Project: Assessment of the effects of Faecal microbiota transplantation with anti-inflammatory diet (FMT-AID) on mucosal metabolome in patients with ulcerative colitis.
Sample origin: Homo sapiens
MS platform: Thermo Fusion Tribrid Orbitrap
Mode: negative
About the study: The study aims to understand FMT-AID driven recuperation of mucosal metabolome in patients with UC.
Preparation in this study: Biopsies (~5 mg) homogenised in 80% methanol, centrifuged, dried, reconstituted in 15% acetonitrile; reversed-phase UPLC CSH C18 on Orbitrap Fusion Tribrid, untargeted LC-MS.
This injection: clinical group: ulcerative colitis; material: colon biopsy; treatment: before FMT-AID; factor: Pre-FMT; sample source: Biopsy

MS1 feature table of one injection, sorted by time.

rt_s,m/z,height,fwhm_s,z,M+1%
85,170.8480,3.5e4,44,-,-
85,460.9643,3.5e4,35,-,-
85,423.8590,3.2e4,14,-,-
85,408.9929,3.1e4,16,-,-
85,234.8202,2.9e4,9,-,-
85,177.8368,2.9e4,7,-,-
85,190.8625,2.0e4,7,-,-
87,156.9253,1.9e5,50,-,-
87,266.9467,1.5e5,11,-,-
87,421.8620,1.2e5,14,-,-
87,419.8649,1.2e5,14,-,-
87,335.0501,9.5e4,11,-,-
87,197.0321,7.0e4,14,-,-
87,434.0716,6.0e4,14,-,-
87,385.8852,5.3e4,19,-,-
87,348.9715,5.2e4,41,-,-
87,286.9802,4.9e4,7,-,-
87,202.9978,4.9e4,9,-,-
87,347.9114,4.5e4,37,-,-
87,216.9192,4.5e4,75,-,-
87,346.1262,4.4e4,11,-,-
87,332.9557,4.0e4,18,-,-
87,407.0606,3.9e4,9,-,-
87,226.8400,3.8e4,9,-,-
87,386.8966,3.7e4,18,-,-
87,436.9409,3.7e4,18,-,-
87,388.8927,3.4e4,21,-,-
87,201.7963,3.3e4,27,-,-
87,514.0853,3.1e4,7,-,-
87,511.0244,2.9e4,18,-,-
87,214.8842,2.8e4,23,-,-
87,457.0526,2.8e4,16,-,-
87,576.0760,2.6e4,19,-,-
87,231.8635,2.4e4,16,-,-
87,208.8670,2.3e4,21,-,-
87,445.0526,2.2e4,14,-,-
88,199.7990,1.8e5,9,-,-
88,116.9513,1.3e5,39,-,-
88,328.9379,1.1e5,28,-,-
88,268.9164,1.0e5,28,-,-
88,337.0200,7.7e4,12,-,-
88,224.9800,7.6e4,11,-,-
88,310.9945,5.5e4,27,-,-
88,294.0296,5.0e4,50,-,-
88,224.8429,4.7e4,30,-,-
88,367.0666,4.3e4,7,-,-
88,118.9484,4.1e4,42,-,-
88,374.9404,3.4e4,12,-,-
88,167.0169,2.8e4,7,-,-
88,329.8331,2.8e4,12,-,-
88,226.9771,2.7e4,7,-,-
88,271.0340,2.5e4,11,-,-
90,180.8999,1.1e5,34,-,-
90,286.9711,1.1e5,14,-,-
90,226.9496,7.9e4,16,-,-
90,362.9871,7.4e4,11,-,-
90,200.9331,5.5e4,25,-,-
90,146.9619,5.4e4,34,-,-
90,428.0387,4.9e4,16,-,-
90,298.9634,4.8e4,25,-,-
90,254.1167,4.1e4,12,-,-
90,210.9106,3.8e4,26,-,-
90,327.0104,3.7e4,21,-,-
90,122.9852,3.6e4,42,-,-
90,342.0700,3.6e4,7,-,-
90,197.7949,3.6e4,26,-,-
90,273.8240,3.5e4,21,-,-
90,198.6356,3.4e4,9,-,-
90,392.9978,3.2e4,12,-,-
90,204.9887,3.1e4,11,-,-
90,348.0608,2.7e4,27,-,-
90,344.0761,2.5e4,21,-,-
90,172.8712,2.4e4,25,-,-
90,391.8515,2.4e4,9,-,-
90,399.9750,2.4e4,21,-,-
90,303.0024,2.3e4,9,-,-
90,311.0384,2.2e4,18,-,-
90,224.8394,2.2e4,19,-,-
92,272.0004,2.5e5,44,-,-
92,195.8157,2.3e5,30,-,-
92,195.8061,2.2e5,23,-,-
92,199.8090,1.3e5,35,-,-
92,135.0340,1.2e5,11,-,-
92,233.0083,8.6e4,9,-,-
92,243.0279,7.7e4,44,-,-
92,217.0135,7.4e4,9,-,-
92,181.0368,5.7e4,11,-,-
92,197.8180,5.4e4,32,-,-
92,195.8216,4.8e4,30,-,-
92,271.8274,4.7e4,19,-,-
92,293.8561,4.0e4,11,-,-
92,288.9681,3.8e4,12,-,-
92,108.9019,3.6e4,23,-,-
92,140.9304,3.1e4,12,-,-
92,378.9725,3.1e4,14,-,-
92,228.9468,3.1e4,11,-,-
92,288.0559,3.1e4,46,-,-
92,331.8298,3.0e4,12,-,-
92,369.0364,2.3e4,9,-,-
92,236.8876,2.2e4,7,-,-
